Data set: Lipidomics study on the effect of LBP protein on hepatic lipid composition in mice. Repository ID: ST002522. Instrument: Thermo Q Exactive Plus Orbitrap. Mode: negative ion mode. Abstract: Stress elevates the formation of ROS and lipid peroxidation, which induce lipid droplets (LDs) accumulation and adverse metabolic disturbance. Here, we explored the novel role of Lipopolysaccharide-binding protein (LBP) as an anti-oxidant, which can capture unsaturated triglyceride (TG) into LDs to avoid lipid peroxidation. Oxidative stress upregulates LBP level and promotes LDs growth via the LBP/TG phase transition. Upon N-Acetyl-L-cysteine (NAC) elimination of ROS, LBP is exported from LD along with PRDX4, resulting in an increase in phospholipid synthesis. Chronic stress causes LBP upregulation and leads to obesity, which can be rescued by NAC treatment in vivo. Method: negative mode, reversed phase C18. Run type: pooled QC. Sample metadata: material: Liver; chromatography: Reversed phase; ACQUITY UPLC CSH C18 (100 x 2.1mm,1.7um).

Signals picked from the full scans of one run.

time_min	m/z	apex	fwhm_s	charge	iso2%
7.76	754.4980	2.0e5	6	-	-
7.76	1026.4202	2.0e5	10	1	-
7.76	836.5399	1.9e5	14	1	-
7.76	864.4519	1.7e5	6	1	-
7.76	912.4364	1.6e5	7	-	-
7.76	614.4787	1.5e5	14	-	-
7.76	904.4599	1.5e5	7	-	-
7.76	827.5513	1.5e5	6	-	-
7.76	948.4231	1.4e5	7	-	-
7.76	926.4415	1.4e5	7	-	-
7.76	844.4482	1.2e5	7	1	-
7.76	201.8743	1.2e5	8	-	-
7.76	239.0907	1.1e5	7	-	-
7.76	1100.4237	1.0e5	6	-	-
7.76	1094.4080	8.7e4	7	-	-
7.79	748.5091	8.5e5	8	1	13
7.79	847.5449	2.5e5	6	-	-
7.79	1032.4375	2.5e5	8	1	-
7.79	974.4049	1.8e5	8	1	-
7.79	215.0200	1.7e5	8	-	-
7.79	886.4318	1.6e5	7	-	-
7.81	854.4894	2.5e5	6	-	-
7.81	820.5655	1.4e5	8	-	-
7.81	922.4765	1.1e5	6	-	-
7.81	462.8760	8.8e4	10	-	-
7.81	243.0602	8.5e4	28	-	-
7.81	294.1774	8.1e4	18	-	-
7.83	866.5108	8.0e5	7	1	-
7.83	226.7993	4.5e5	26	-	-
7.83	710.4718	3.5e5	6	-	-
7.83	934.4993	2.9e5	6	-	-
7.83	1133.6847	1.6e5	10	-	-
7.83	618.4743	1.0e5	7	-	-
7.85	793.4978	9.0e5	6	1	-
7.85	1010.5302	5.9e5	11	1	-
7.85	790.4985	4.6e5	6	-	-
7.85	1061.4767	4.3e5	6	-	-
7.88	987.4713	6.2e5	7	1	-
7.88	1055.4589	3.1e5	6	-	-
7.88	915.4714	3.0e5	6	-	-
